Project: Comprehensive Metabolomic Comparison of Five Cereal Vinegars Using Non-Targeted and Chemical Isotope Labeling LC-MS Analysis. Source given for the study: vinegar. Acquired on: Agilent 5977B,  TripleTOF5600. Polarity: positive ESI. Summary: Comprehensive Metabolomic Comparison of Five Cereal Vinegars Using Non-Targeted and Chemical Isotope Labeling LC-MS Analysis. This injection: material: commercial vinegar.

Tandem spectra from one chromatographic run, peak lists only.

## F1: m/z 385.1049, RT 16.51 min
(86.096 | 435) (98.098 | 141) (137.060 | 638) (141.994 | 169) (155.119 | 620) (183.032 | 64) (226.071 | 214) (229.162 | 144) (267.164 | 504) (295.056 | 244) (339.153 | 611) (367.192 | 999)

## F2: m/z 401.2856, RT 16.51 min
(70.071 | 37) (95.051 | 22) (151.039 | 55) (167.071 | 201) (181.098 | 120) (191.081 | 61) (207.082 | 32) (209.092 | 32) (227.084 | 34) (231.080 | 68) (247.067 | 105) (254.078 | 142) (262.052 | 108) (263.107 | 36) (267.064 | 73) (289.072 | 113) (311.151 | 157) (323.096 | 280) (383.163 | 131) (401.283 | 999)

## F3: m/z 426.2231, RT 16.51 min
(55.064 | 114) (56.051 | 86) (70.067 | 145) (86.096 | 357) (121.088 | 85) (126.088 | 86) (138.090 | 203) (140.105 | 999) (154.084 | 334) (155.122 | 503) (196.056 | 215) (225.034 | 115) (234.058 | 235) (239.179 | 238) (251.173 | 731) (261.150 | 124) (267.079 | 63) (267.180 | 471) (279.151 | 193) (279.169 | 449) (297.106 | 331) (297.128 | 265) (311.106 | 339) (313.146 | 136) (339.098 | 283) (341.111 | 390) (385.106 | 868) (390.172 | 304)

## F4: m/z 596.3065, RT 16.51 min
(70.065 | 56) (144.102 | 495) (167.067 | 38) (241.154 | 999) (245.131 | 116) (356.159 | 84) (359.169 | 56) (369.173 | 114) (388.228 | 497) (453.226 | 32) (453.247 | 32) (555.164 | 140) (578.260 | 250)

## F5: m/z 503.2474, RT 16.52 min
(70.067 | 237) (103.056 | 32) (116.071 | 31) (120.081 | 454) (140.072 | 31) (144.101 | 999) (195.074 | 60) (267.122 | 47) (281.105 | 87) (291.169 | 302)

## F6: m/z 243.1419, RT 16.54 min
(56.058 | 74) (81.073 | 532) (104.048 | 151) (157.075 | 493) (160.995 | 999) (171.084 | 515)

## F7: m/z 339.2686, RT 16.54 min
(55.019 | 99) (91.057 | 43) (95.088 | 43) (121.071 | 98) (141.069 | 53) (153.024 | 165) (171.089 | 117) (177.118 | 475) (196.099 | 187) (221.116 | 66) (247.080 | 210) (249.064 | 282) (293.168 | 458) (303.252 | 699) (303.265 | 233) (321.143 | 719) (321.254 | 999)

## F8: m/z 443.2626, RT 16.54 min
(70.069 | 115) (72.079 | 116) (77.035 | 40) (86.092 | 381) (110.088 | 144) (115.050 | 98) (135.077 | 106) (138.090 | 107) (140.099 | 162) (140.106 | 108) (156.077 | 427) (158.094 | 999) (167.064 | 177) (168.088 | 118) (170.063 | 178) (184.111 | 247) (185.103 | 558) (196.074 | 255) (213.156 | 67) (249.066 | 144) (283.143 | 77) (284.174 | 307) (287.142 | 232) (312.160 | 966) (312.175 | 403) (340.191 | 168) (425.177 | 94)

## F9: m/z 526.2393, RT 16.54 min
(86.095 | 369) (196.137 | 743) (238.183 | 410) (354.243 | 999) (354.264 | 999) (363.104 | 759) (392.143 | 526) (508.175 | 299) (508.210 | 898) (509.200 | 899)

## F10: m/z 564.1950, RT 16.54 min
(146.094 | 517) (222.121 | 478) (241.162 | 498) (257.092 | 343) (308.172 | 563) (417.179 | 437) (529.191 | 246) (546.200 | 999) (564.201 | 254)

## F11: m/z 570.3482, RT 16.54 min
(132.079 | 269) (229.117 | 355) (229.152 | 532) (287.116 | 794) (296.217 | 403) (304.111 | 613) (326.174 | 635) (337.236 | 215) (409.102 | 947) (455.219 | 999) (455.255 | 500) (552.171 | 275) (552.194 | 275)

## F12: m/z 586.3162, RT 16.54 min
(70.064 | 526) (193.057 | 582) (197.100 | 147) (245.109 | 821) (257.058 | 672) (328.106 | 569) (393.241 | 831) (411.137 | 850) (411.198 | 637) (421.239 | 860) (568.254 | 999) (568.323 | 999)

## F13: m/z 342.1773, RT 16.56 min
(55.935 | 111) (121.066 | 615) (132.053 | 171) (141.068 | 177) (143.076 | 89) (152.060 | 92) (193.091 | 311) (222.089 | 999) (252.133 | 355) (253.116 | 474) (261.194 | 723) (263.110 | 242) (264.119 | 363) (292.066 | 509)

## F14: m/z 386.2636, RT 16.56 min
(55.055 | 48) (55.063 | 65) (72.082 | 513) (86.098 | 999) (125.078 | 49) (128.106 | 221) (132.102 | 167) (149.060 | 35) (156.099 | 109) (157.097 | 145) (174.086 | 57) (177.051 | 58) (185.128 | 39) (185.160 | 138) (201.099 | 62) (211.143 | 84) (231.168 | 769) (245.184 | 250) (255.169 | 255) (269.192 | 71)

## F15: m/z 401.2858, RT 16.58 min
(72.080 | 13) (86.097 | 35) (123.060 | 34) (147.071 | 37) (186.067 | 10) (198.095 | 43) (203.064 | 22) (205.056 | 43) (211.082 | 11) (224.107 | 45) (229.045 | 34) (239.112 | 47) (253.090 | 36) (256.129 | 48) (267.067 | 25) (270.127 | 50) (285.054 | 26) (285.156 | 26) (296.066 | 117) (315.081 | 40) (365.108 | 43) (383.150 | 170) (383.187 | 74) (383.205 | 44) (383.217 | 30) (401.281 | 999)

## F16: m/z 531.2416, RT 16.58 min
(70.067 | 325) (86.101 | 37) (103.053 | 40) (120.083 | 273) (144.102 | 999) (228.074 | 90) (236.135 | 31) (260.129 | 64) (291.152 | 68) (291.163 | 221) (291.180 | 102) (457.172 | 170)

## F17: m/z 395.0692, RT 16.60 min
(95.085 | 46) (97.020 | 62) (99.948 | 63) (110.100 | 66) (130.063 | 72) (146.041 | 76) (148.974 | 58) (192.101 | 44) (207.116 | 204) (230.017 | 48) (234.160 | 48) (238.037 | 97) (251.124 | 50) (257.000 | 51) (258.004 | 418) (277.136 | 79) (281.105 | 106) (283.126 | 80) (349.060 | 999) (367.064 | 151) (395.065 | 188)

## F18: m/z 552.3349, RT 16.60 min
(72.083 | 321) (86.098 | 361) (116.072 | 48) (141.068 | 132) (182.156 | 30) (197.129 | 63) (202.087 | 32) (229.149 | 521) (229.160 | 202) (235.099 | 34) (296.181 | 153) (296.196 | 249) (324.187 | 999) (381.168 | 174) (409.266 | 857) (437.266 | 559) (437.287 | 116) (482.136 | 196) (534.196 | 155) (552.342 | 105)

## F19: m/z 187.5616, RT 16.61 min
(53.048 | 135) (55.942 | 276) (56.944 | 511) (56.967 | 46) (65.038 | 248) (65.043 | 199) (71.956 | 52) (72.935 | 421) (89.042 | 116) (91.051 | 999) (94.993 | 60) (96.978 | 182) (100.929 | 62) (120.077 | 202) (130.064 | 211) (131.037 | 282) (144.085 | 74) (144.919 | 148)

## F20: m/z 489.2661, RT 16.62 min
(70.068 | 247) (71.068 | 41) (86.094 | 182) (86.102 | 137) (120.083 | 323) (129.065 | 112) (162.095 | 250) (166.089 | 127) (183.109 | 266) (237.125 | 227) (263.134 | 638) (264.123 | 160) (264.143 | 999) (265.141 | 720) (279.176 | 82) (324.193 | 354) (341.088 | 91) (443.236 | 414)

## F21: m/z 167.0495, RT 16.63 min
(55.963 | 160) (56.966 | 81) (71.953 | 394) (77.044 | 63) (84.959 | 999) (152.063 | 44)

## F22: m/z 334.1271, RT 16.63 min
(55.058 | 71) (91.055 | 490) (120.084 | 79) (132.043 | 83) (153.056 | 59) (162.094 | 61) (164.056 | 123) (172.111 | 394) (198.080 | 101) (200.104 | 999) (218.123 | 35) (246.107 | 38) (270.136 | 79) (274.131 | 79) (316.224 | 256) (316.239 | 64)

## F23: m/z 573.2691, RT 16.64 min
(70.065 | 85) (136.074 | 298) (217.136 | 903) (239.040 | 158) (245.128 | 999) (255.044 | 326) (283.155 | 129) (290.105 | 87) (329.155 | 93) (385.196 | 401) (408.176 | 310) (481.202 | 336) (485.123 | 112) (555.213 | 120) (555.251 | 722)

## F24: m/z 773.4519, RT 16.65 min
(86.099 | 13) (183.151 | 55) (211.147 | 33) (214.119 | 10) (257.146 | 18) (271.183 | 19) (279.169 | 11) (285.157 | 36) (299.159 | 12) (299.175 | 31) (310.205 | 16) (310.230 | 12) (354.219 | 17) (367.245 | 9) (368.236 | 17) (396.236 | 23) (440.155 | 10) (452.297 | 19) (462.268 | 10) (464.267 | 20) (467.299 | 96) (495.293 | 124) (563.326 | 59) (580.373 | 33) (608.362 | 45) (608.399 | 28) (755.376 | 12) (773.455 | 999)

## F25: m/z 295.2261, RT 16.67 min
(77.040 | 106) (85.042 | 120) (91.056 | 75) (93.069 | 32) (103.056 | 212) (113.033 | 52) (118.066 | 43) (120.081 | 999) (130.063 | 201) (130.071 | 41) (131.074 | 37) (144.077 | 35) (161.123 | 33) (190.081 | 63) (204.083 | 42) (222.125 | 252) (240.133 | 30) (249.116 | 31) (267.139 | 86) (267.156 | 96)

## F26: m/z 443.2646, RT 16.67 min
(86.098 | 272) (127.061 | 73) (127.094 | 220) (130.068 | 149) (132.100 | 37) (142.088 | 78) (144.080 | 235) (155.122 | 41) (158.095 | 999) (167.052 | 84) (167.075 | 168) (168.090 | 211) (170.062 | 42) (185.110 | 997) (196.076 | 365) (251.108 | 206) (267.148 | 213) (284.184 | 439) (286.168 | 220) (297.142 | 168) (318.162 | 174) (383.121 | 255) (407.136 | 197) (425.158 | 269)

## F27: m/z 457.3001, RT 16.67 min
(86.097 | 999) (120.082 | 198) (144.103 | 173) (170.099 | 94) (227.134 | 840) (227.155 | 707) (231.170 | 219) (276.082 | 60) (298.158 | 125) (439.139 | 76) (439.180 | 605) (457.299 | 386)

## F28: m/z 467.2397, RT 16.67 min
(130.065 | 264) (173.018 | 760) (182.064 | 208) (199.116 | 326) (227.066 | 465) (265.121 | 502) (277.209 | 128) (316.072 | 274) (385.034 | 227) (467.237 | 999)

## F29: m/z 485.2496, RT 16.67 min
(69.034 | 31) (72.083 | 32) (86.095 | 70) (86.098 | 174) (98.985 | 261) (99.079 | 37) (133.085 | 87) (135.121 | 87) (151.112 | 184) (173.020 | 296) (173.028 | 99) (194.126 | 157) (212.135 | 328) (229.150 | 256) (277.219 | 125) (289.110 | 191) (295.228 | 999) (325.193 | 68) (325.219 | 304) (342.185 | 278) (354.170 | 71) (440.275 | 472) (467.122 | 486) (485.249 | 537)

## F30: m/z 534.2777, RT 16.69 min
(70.067 | 81) (110.075 | 269) (120.082 | 194) (166.085 | 186) (185.099 | 44) (190.080 | 177) (350.167 | 120) (378.142 | 999) (463.239 | 415) (468.731 | 209) (534.280 | 816)

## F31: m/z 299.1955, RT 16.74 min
(67.060 | 32) (70.067 | 601) (86.097 | 258) (113.104 | 42) (128.106 | 154) (144.102 | 999) (146.067 | 35) (192.994 | 54) (250.984 | 232) (267.010 | 96) (281.049 | 115) (283.045 | 148)

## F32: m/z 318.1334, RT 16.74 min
(97.062 | 58) (99.047 | 97) (117.068 | 180) (120.081 | 64) (143.075 | 94) (181.096 | 105) (182.093 | 132) (202.075 | 167) (211.104 | 256) (212.106 | 71) (226.118 | 851) (232.106 | 134) (232.122 | 90) (254.112 | 999) (272.102 | 32) (272.123 | 388) (272.144 | 65) (282.100 | 66)

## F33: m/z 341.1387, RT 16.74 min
(137.061 | 239) (152.066 | 999) (165.068 | 589) (167.057 | 428) (168.055 | 264) (177.062 | 271) (187.085 | 279) (191.085 | 282) (192.056 | 282) (205.066 | 328) (215.007 | 299) (217.082 | 300) (221.051 | 76) (228.095 | 308) (229.040 | 308) (237.079 | 235) (241.086 | 554) (248.095 | 361) (255.064 | 325) (259.070 | 246) (260.149 | 616) (263.079 | 248) (265.057 | 166) (270.085 | 84) (270.099 | 335) (291.093 | 87) (295.184 | 263) (305.166 | 178)

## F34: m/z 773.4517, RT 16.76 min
(86.095 | 9) (183.150 | 158) (211.142 | 156) (367.213 | 75) (371.162 | 56) (382.192 | 57) (424.239 | 80) (467.284 | 126) (495.294 | 130) (500.215 | 22) (583.256 | 94) (608.336 | 240) (608.389 | 48) (660.332 | 75) (770.961 | 81) (773.455 | 999)

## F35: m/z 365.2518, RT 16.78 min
(55.057 | 192) (67.059 | 53) (69.069 | 108) (71.049 | 109) (79.050 | 173) (79.059 | 58) (81.069 | 58) (83.090 | 59) (91.056 | 402) (93.071 | 313) (131.059 | 297) (133.088 | 150) (134.100 | 300) (135.115 | 377) (136.106 | 151) (167.107 | 167) (201.114 | 184) (206.093 | 93) (209.116 | 281) (293.208 | 999) (319.172 | 695) (347.252 | 483) (365.257 | 372)

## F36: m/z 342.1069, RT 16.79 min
(145.065 | 109) (154.066 | 150) (154.080 | 112) (166.081 | 39) (168.058 | 39) (179.062 | 162) (181.072 | 668) (209.065 | 391) (209.077 | 458) (227.070 | 136) (227.084 | 136) (237.070 | 999) (237.110 | 186) (324.114 | 326) (342.105 | 586)

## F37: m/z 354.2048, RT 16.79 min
(86.097 | 180) (143.073 | 77) (180.082 | 346) (195.116 | 90) (198.090 | 999) (211.136 | 562) (295.119 | 111) (336.134 | 473)

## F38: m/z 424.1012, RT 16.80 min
(86.096 | 43) (167.063 | 45) (215.050 | 34) (219.045 | 80) (222.101 | 34) (262.061 | 37) (264.042 | 50) (265.137 | 50) (278.056 | 64) (290.054 | 53) (306.057 | 47) (313.108 | 55) (317.033 | 82) (318.047 | 165) (318.064 | 41) (319.059 | 41) (321.075 | 111) (349.073 | 238) (378.090 | 999) (378.170 | 60) (388.259 | 30) (424.095 | 48)

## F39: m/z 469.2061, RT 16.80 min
(86.097 | 231) (105.069 | 157) (143.091 | 138) (162.062 | 147) (170.094 | 250) (174.090 | 51) (196.071 | 161) (198.095 | 999) (241.152 | 119) (246.082 | 120) (267.144 | 282) (327.079 | 69) (415.219 | 234) (469.205 | 166)

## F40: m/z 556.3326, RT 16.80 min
(72.083 | 411) (86.095 | 449) (132.100 | 111) (167.058 | 250) (197.133 | 544) (213.155 | 424) (397.237 | 773) (407.223 | 782) (425.214 | 399) (425.237 | 999) (510.154 | 438)

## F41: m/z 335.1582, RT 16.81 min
(72.085 | 372) (81.072 | 131) (120.083 | 999) (142.087 | 348) (149.025 | 623) (156.899 | 91) (166.084 | 658) (173.014 | 192) (197.109 | 205) (211.075 | 742) (216.102 | 322) (236.087 | 336) (251.118 | 347) (262.104 | 118) (262.116 | 354) (299.219 | 504) (317.162 | 260)

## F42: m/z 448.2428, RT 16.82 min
(72.084 | 67) (86.098 | 653) (120.082 | 259) (144.080 | 47) (192.109 | 490) (195.077 | 55) (208.045 | 227) (283.160 | 463) (335.138 | 216) (342.024 | 73) (430.205 | 489) (448.238 | 999)

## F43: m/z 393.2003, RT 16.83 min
(80.051 | 56) (86.098 | 451) (108.079 | 33) (120.082 | 302) (128.057 | 36) (132.067 | 54) (135.116 | 18) (149.020 | 106) (149.026 | 39) (149.061 | 58) (150.030 | 135) (166.089 | 142) (182.118 | 64) (191.069 | 87) (196.106 | 88) (200.130 | 590) (216.112 | 93) (228.121 | 71) (234.166 | 48) (244.102 | 222) (269.190 | 272) (287.203 | 27) (393.201 | 999)

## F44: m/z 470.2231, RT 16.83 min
(144.100 | 31) (152.069 | 32) (166.084 | 16) (198.084 | 54) (215.084 | 75) (238.077 | 59) (260.084 | 62) (311.179 | 45) (323.122 | 69) (323.140 | 69) (323.155 | 69) (323.176 | 69) (452.207 | 54) (470.224 | 999)

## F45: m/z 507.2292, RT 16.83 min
(106.074 | 130) (269.143 | 69) (292.053 | 72) (317.227 | 224) (335.219 | 999) (461.213 | 360) (462.229 | 361) (489.146 | 186) (489.223 | 882) (507.229 | 425)

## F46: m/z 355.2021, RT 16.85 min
(70.068 | 44) (72.086 | 45) (91.057 | 164) (110.100 | 56) (115.057 | 28) (121.104 | 146) (144.108 | 95) (145.098 | 64) (152.063 | 98) (163.033 | 169) (167.096 | 69) (170.100 | 190) (195.072 | 74) (198.088 | 112) (223.096 | 40) (229.036 | 80) (250.953 | 189) (250.972 | 231) (258.870 | 85) (259.108 | 85) (267.001 | 455) (355.206 | 999)

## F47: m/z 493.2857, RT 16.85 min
(93.070 | 258) (137.063 | 78) (189.082 | 92) (347.127 | 373) (350.199 | 999) (374.157 | 387) (380.198 | 390) (449.256 | 566)

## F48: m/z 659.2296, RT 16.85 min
(147.080 | 55) (153.051 | 124) (167.073 | 88) (175.077 | 193) (181.048 | 651) (189.059 | 38) (195.071 | 89) (203.068 | 97) (207.097 | 39) (217.086 | 94) (225.080 | 55) (235.095 | 999) (315.077 | 81) (324.090 | 49) (346.092 | 51) (355.120 | 120) (383.118 | 160) (385.115 | 36) (385.135 | 36) (387.115 | 72) (387.140 | 36) (397.136 | 127) (401.104 | 55) (415.136 | 575) (433.121 | 57) (433.140 | 171) (433.153 | 104) (641.239 | 138)

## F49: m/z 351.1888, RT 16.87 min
(55.060 | 214) (93.072 | 46) (107.055 | 50) (132.082 | 221) (138.093 | 85) (143.089 | 172) (152.112 | 356) (178.082 | 192) (178.091 | 128) (188.119 | 198) (192.105 | 999) (198.043 | 270) (220.091 | 356) (264.105 | 78) (277.092 | 720) (305.081 | 252) (305.152 | 252) (333.175 | 570)

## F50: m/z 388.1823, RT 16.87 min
(73.049 | 215) (101.054 | 107) (111.039 | 59) (129.056 | 166) (131.085 | 51) (144.088 | 54) (147.064 | 75) (149.040 | 41) (207.043 | 65) (222.935 | 201) (226.107 | 101) (233.174 | 34) (248.988 | 62) (250.967 | 522) (265.029 | 37) (266.994 | 822) (267.012 | 138) (275.095 | 224) (275.112 | 130) (281.053 | 75) (339.045 | 62) (342.191 | 125) (355.069 | 999) (370.142 | 43) (371.108 | 173) (388.177 | 693)

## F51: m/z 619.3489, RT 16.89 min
(70.068 | 98) (176.067 | 233) (215.132 | 86) (216.137 | 86) (229.160 | 709) (263.131 | 570) (263.145 | 285) (264.141 | 999) (396.148 | 349) (583.216 | 565) (601.163 | 287) (617.290 | 727) (619.355 | 656)
